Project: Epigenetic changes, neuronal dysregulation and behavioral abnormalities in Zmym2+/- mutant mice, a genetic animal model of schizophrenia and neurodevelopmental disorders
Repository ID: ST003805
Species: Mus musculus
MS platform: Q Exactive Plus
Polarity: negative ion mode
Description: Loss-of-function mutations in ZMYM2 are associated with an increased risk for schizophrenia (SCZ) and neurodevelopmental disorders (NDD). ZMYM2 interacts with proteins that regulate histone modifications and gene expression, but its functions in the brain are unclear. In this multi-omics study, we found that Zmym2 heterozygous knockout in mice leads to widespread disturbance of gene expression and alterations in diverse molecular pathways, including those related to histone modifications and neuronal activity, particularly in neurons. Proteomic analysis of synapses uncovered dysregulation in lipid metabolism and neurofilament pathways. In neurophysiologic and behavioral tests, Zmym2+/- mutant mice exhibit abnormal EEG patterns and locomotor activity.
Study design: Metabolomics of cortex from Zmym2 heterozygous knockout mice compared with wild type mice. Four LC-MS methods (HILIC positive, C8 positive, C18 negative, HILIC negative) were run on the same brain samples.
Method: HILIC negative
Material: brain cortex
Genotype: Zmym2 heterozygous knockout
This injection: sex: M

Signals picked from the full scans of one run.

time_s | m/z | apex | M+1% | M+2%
539 | 152.987 | 1.5e6 | 3 | 5
543 | 172.958 | 1.5e7 | - | -
543 | 94.981 | 1.4e6 | - | -
545 | 172.958 | 1.6e7 | - | -
545 | 173.958 | 1.6e6 | - | -
546 | 76.970 | 1.4e6 | - | -
546 | 94.981 | 1.4e6 | - | -
550 | 172.958 | 1.8e7 | - | -
550 | 173.958 | 1.7e6 | - | -
552 | 94.981 | 1.5e6 | - | -
556 | 94.981 | 1.4e6 | - | -
564 | 154.948 | 1.4e7 | - | -
564 | 173.958 | 1.8e6 | - | -
564 | 94.981 | 1.5e6 | - | -
564 | 76.970 | 1.4e6 | - | -
567 | 76.970 | 1.4e6 | - | -
567 | 172.958 | 1.8e7 | 0 | -
567 | 173.958 | 1.8e6 | - | -
572 | 76.970 | 1.4e6 | - | -
572 | 94.981 | 1.5e6 | - | -
575 | 94.981 | 1.4e6 | - | -
576 | 172.958 | 2.0e7 | 0 | -
577 | 94.981 | 1.5e6 | - | -
577 | 76.970 | 1.5e6 | - | -
579 | 173.958 | 2.0e6 | - | -
579 | 154.948 | 1.5e7 | - | -
580 | 172.958 | 2.0e7 | - | -
581 | 94.981 | 1.6e6 | - | -
581 | 76.970 | 1.4e6 | - | -
584 | 76.970 | 1.4e6 | - | -
587 | 173.958 | 2.0e6 | - | -
587 | 155.947 | 1.6e6 | - | -
587 | 76.970 | 1.5e6 | - | -
588 | 302.052 | 1.8e6 | 11 | 2
589 | 172.958 | 2.0e7 | - | -
589 | 338.989 | 2.4e6 | 8 | 3
589 | 154.948 | 1.5e7 | 0 | -
591 | 172.958 | 2.0e7 | - | -
591 | 76.970 | 1.4e6 | - | -
594 | 173.958 | 2.0e6 | - | -
597 | 172.958 | 2.1e7 | - | -
597 | 154.948 | 1.5e7 | - | -
598 | 94.981 | 1.5e6 | - | -
600 | 172.958 | 2.1e7 | - | -
602 | 94.981 | 1.5e6 | - | -
604 | 94.981 | 1.5e6 | - | -
605 | 172.958 | 2.2e7 | - | -
605 | 154.948 | 1.7e7 | - | -
606 | 94.981 | 1.5e6 | - | -
608 | 94.981 | 1.5e6 | - | -
608 | 76.970 | 1.4e6 | - | -
610 | 155.947 | 1.7e6 | - | -
610 | 94.981 | 1.5e6 | - | -
613 | 76.970 | 1.4e6 | - | -
613 | 94.981 | 1.5e6 | - | -
616 | 94.981 | 1.5e6 | - | -
616 | 172.958 | 2.3e7 | - | -
616 | 173.958 | 2.2e6 | - | -
617 | 94.981 | 1.5e6 | - | -
618 | 76.970 | 1.4e6 | - | -
622 | 172.958 | 2.3e7 | 0 | -
622 | 154.948 | 1.8e7 | - | -
622 | 173.958 | 2.3e6 | - | -
623 | 94.981 | 1.5e6 | - | -
623 | 76.970 | 1.4e6 | - | -
626 | 94.981 | 1.7e6 | - | -
627 | 94.981 | 1.5e6 | - | -
630 | 94.981 | 1.5e6 | - | -
631 | 94.981 | 1.5e6 | - | -
633 | 94.981 | 1.5e6 | - | -
634 | 76.970 | 1.4e6 | - | -
638 | 94.981 | 1.5e6 | - | -
639 | 154.948 | 1.8e7 | - | -
641 | 173.958 | 2.4e6 | - | -
648 | 172.958 | 2.6e7 | 0 | -
648 | 173.958 | 2.6e6 | - | -
651 | 94.981 | 1.5e6 | - | -
659 | 76.970 | 1.4e6 | - | -
662 | 76.970 | 1.4e6 | - | -
663 | 76.970 | 1.4e6 | - | -
664 | 94.981 | 1.6e6 | - | -
664 | 76.970 | 1.4e6 | - | -
668 | 154.948 | 2.0e7 | - | -
670 | 94.981 | 1.7e6 | - | -
670 | 76.970 | 1.6e6 | - | -
676 | 172.958 | 2.6e7 | - | -
680 | 172.958 | 2.5e7 | - | -
683 | 76.970 | 1.4e6 | - | -
687 | 94.981 | 1.6e6 | - | -
691 | 76.970 | 1.4e6 | - | -
692 | 94.981 | 1.4e6 | - | -
696 | 94.981 | 1.5e6 | - | -
699 | 76.970 | 1.4e6 | - | -
700 | 155.947 | 2.2e6 | - | -
700 | 172.958 | 2.8e7 | - | -
700 | 154.948 | 2.1e7 | - | -
700 | 173.958 | 2.7e6 | - | -
700 | 175.043 | 2.6e6 | - | -
710 | 94.981 | 1.5e6 | - | -
712 | 94.981 | 1.5e6 | - | -
